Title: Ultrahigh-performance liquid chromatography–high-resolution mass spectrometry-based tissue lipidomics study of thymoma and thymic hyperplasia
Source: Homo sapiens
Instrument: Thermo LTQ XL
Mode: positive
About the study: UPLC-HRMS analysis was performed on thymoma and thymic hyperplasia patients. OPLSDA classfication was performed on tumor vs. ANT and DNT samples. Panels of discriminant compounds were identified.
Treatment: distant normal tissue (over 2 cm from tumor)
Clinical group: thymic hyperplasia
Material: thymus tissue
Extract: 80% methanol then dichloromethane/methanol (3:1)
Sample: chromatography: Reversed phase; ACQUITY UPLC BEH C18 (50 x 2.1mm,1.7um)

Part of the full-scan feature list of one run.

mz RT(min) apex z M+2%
809.548 6.88 4.1e3 - -
808.648 6.88 3.8e3 1 -
661.525 6.90 5.2e3 - -
830.563 6.90 5.2e3 1 -
783.517 6.90 4.0e3 - -
742.572 6.92 2.4e4 1 -
530.345 6.92 1.1e4 - -
151.096 6.92 4.5e3 - -
924.549 6.92 4.4e3 - -
429.128 6.92 4.1e3 - -
608.523 6.92 3.7e3 - -
118.086 6.93 7.2e4 - -
196.813 6.93 9.8e3 - -
758.591 6.93 5.2e3 - -
730.537 6.93 5.0e3 1 -
145.169 6.97 4.9e4 - -
708.510 6.97 1.8e4 1 13
143.154 6.97 8.5e3 - -
156.149 6.97 6.6e3 - -
531.348 6.97 3.9e3 - -
572.486 6.99 7.4e3 - -
103.122 6.99 5.3e3 - -
773.577 6.99 4.9e3 1 -
568.564 6.99 3.6e3 - -
634.538 7.00 7.1e3 1 -
606.507 7.06 8.2e3 1 -
836.603 7.07 1.1e4 - -
760.644 7.07 5.3e3 - -
937.603 7.07 5.1e3 - -
758.763 7.09 1.1e4 - -
847.543 7.09 6.4e3 - -
914.527 7.09 5.3e3 - -
759.353 7.11 1.1e4 3 -
759.426 7.11 1.0e4 3 -
759.410 7.11 8.6e3 2 -
888.592 7.11 6.1e3 - -
759.224 7.11 5.7e3 - -
778.042 7.11 4.7e3 - -
758.525 7.12 6.4e4 - -
758.657 7.12 5.1e4 1 13
758.377 7.12 2.3e4 3 -
761.595 7.12 1.9e4 - -
759.375 7.12 1.2e4 3 -
758.995 7.12 1.0e4 - -
758.149 7.12 9.7e3 1 -
758.130 7.12 8.7e3 - -
965.516 7.12 6.1e3 - -
757.938 7.12 5.9e3 3 -
842.518 7.12 5.6e3 - -
1008.513 7.12 5.5e3 - -
861.041 7.12 5.5e3 - -
758.479 7.14 5.0e4 1 21
759.479 7.14 3.2e4 1 -
168.462 7.14 2.6e4 - -
189.770 7.14 2.2e4 - -
762.592 7.14 2.0e4 - -
758.329 7.14 1.7e4 - -
758.910 7.14 1.5e4 2 -
758.896 7.14 1.3e4 2 -
758.181 7.14 1.3e4 - -
758.242 7.14 1.2e4 1 -
758.235 7.14 1.2e4 1 -
757.572 7.14 1.2e4 2 -
1158.330 7.14 1.0e4 2 -
760.676 7.14 8.5e3 3 -
763.579 7.14 7.7e3 - -
759.148 7.14 7.6e3 - -
764.314 7.14 6.2e3 - -
759.634 7.15 4.0e4 1 -
759.519 7.15 3.8e4 1 -
168.573 7.15 2.9e4 - -
793.548 7.15 2.0e4 2 -
769.556 7.15 1.6e4 2 -
758.196 7.15 1.6e4 - -
758.291 7.15 1.5e4 2 -
758.250 7.15 1.5e4 1 -
758.939 7.15 1.4e4 2 -
796.521 7.15 1.3e4 1 -
846.540 7.15 1.2e4 - -
758.955 7.15 1.1e4 2 -
942.521 7.15 1.0e4 - -
759.006 7.15 7.9e3 3 -
759.138 7.15 7.6e3 - -
752.541 7.15 7.4e3 - -
198.705 7.15 7.0e3 - -
761.288 7.15 6.7e3 3 -
196.735 7.15 6.3e3 - -
759.886 7.15 6.3e3 2 -
760.186 7.15 6.2e3 3 -
761.153 7.15 4.9e3 - -
1187.342 7.15 4.4e3 - -
780.548 7.17 6.8e4 1 -
836.540 7.17 4.4e4 - -
189.645 7.17 3.8e4 2 -
874.534 7.17 3.8e4 1 12
759.679 7.17 1.9e4 1 -
1172.326 7.17 1.7e4 2 -
189.895 7.17 1.5e4 - -
759.744 7.17 1.4e4 1 -
758.210 7.17 1.1e4 1 54
758.092 7.17 1.1e4 3 -
758.171 7.17 1.1e4 - -
758.156 7.17 9.7e3 - -
759.173 7.17 9.6e3 - -
758.973 7.17 9.4e3 3 -
758.106 7.17 9.1e3 1 -
759.055 7.17 8.1e3 3 -
760.171 7.17 7.9e3 3 -
759.978 7.17 7.6e3 2 -
825.566 7.17 7.5e3 - -
758.021 7.17 7.5e3 - -
760.345 7.17 7.4e3 3 -
807.058 7.17 7.2e3 - -
752.892 7.17 7.1e3 - -
761.075 7.17 7.0e3 - -
764.674 7.17 6.9e3 - -
760.071 7.17 6.6e3 - -
889.592 7.17 5.6e3 - -
813.544 7.17 5.1e3 - -
196.896 7.17 5.0e3 - -
198.685 7.17 4.0e3 - -
759.661 7.18 2.0e4 - -
758.336 7.18 1.7e4 2 -
759.470 7.18 1.7e4 1 -
758.274 7.18 1.7e4 - -
758.877 7.18 1.6e4 2 -
758.834 7.18 1.6e4 1 -
758.311 7.18 1.5e4 2 -
758.868 7.18 1.5e4 2 -
758.259 7.18 1.1e4 - -
758.926 7.18 1.1e4 3 -
759.781 7.18 9.6e3 1 -
760.906 7.18 8.9e3 - -
759.918 7.18 8.0e3 2 -
761.239 7.18 4.7e3 - -
1171.344 7.18 4.6e3 2 -
1148.839 7.18 4.5e3 2 -
564.533 7.20 1.6e4 - -
198.696 7.20 1.5e4 - -
759.789 7.20 1.4e4 1 -
759.818 7.20 1.1e4 - -
758.119 7.20 1.1e4 1 -
794.776 7.20 1.0e4 - -
759.760 7.20 1.0e4 - -
1185.333 7.20 8.6e3 2 -
759.863 7.20 8.2e3 - -
759.963 7.20 7.4e3 2 -
760.083 7.20 7.2e3 3 -
1159.837 7.20 7.1e3 - -
759.230 7.20 6.9e3 - -
759.198 7.20 6.7e3 - -
777.539 7.20 6.4e3 - -
1142.282 7.20 4.6e3 - -
761.397 7.20 3.9e3 - -
154.486 7.20 3.7e3 - -
758.669 7.21 4.3e4 1 -
758.456 7.21 4.1e4 1 14
759.504 7.21 3.8e4 1 -
762.577 7.21 3.5e4 - -
196.814 7.21 2.4e4 - -
784.512 7.21 2.3e4 1 -
758.361 7.21 2.0e4 3 -
758.302 7.21 1.8e4 2 -
758.790 7.21 1.8e4 2 -
273.493 7.21 1.8e4 - -
758.319 7.21 1.6e4 - -
784.459 7.21 1.4e4 1 -
759.704 7.21 1.3e4 - -
759.105 7.21 1.2e4 3 -
759.042 7.21 1.1e4 - -
198.697 7.21 1.0e4 - -
759.400 7.21 1.0e4 3 -
758.282 7.21 8.1e3 - -
758.033 7.21 7.7e3 - -
760.695 7.21 6.3e3 - -
171.352 7.21 4.5e3 - -
759.607 7.23 6.7e4 - -
758.432 7.23 2.6e4 1 -
283.741 7.23 2.1e4 - -
837.543 7.23 1.9e4 1 -
759.878 7.23 1.0e4 1 -
759.094 7.23 9.8e3 3 -
784.438 7.23 9.6e3 1 -
783.069 7.23 9.4e3 - -
760.627 7.23 8.9e3 3 -
785.686 7.23 8.1e3 - -
1185.353 7.23 7.2e3 - -
760.732 7.23 6.6e3 - -
784.531 7.24 3.4e4 1 -
784.641 7.24 2.9e4 1 -
758.353 7.24 1.3e4 3 -
198.700 7.24 1.1e4 - -
784.410 7.24 9.1e3 3 -
1198.340 7.24 6.1e3 1 -
171.463 7.24 5.3e3 - -
192.984 7.24 5.2e3 - -
860.537 7.24 3.9e3 - -
700.571 7.26 4.9e4 1 -
785.634 7.26 1.7e4 - -
192.855 7.26 1.3e4 - -
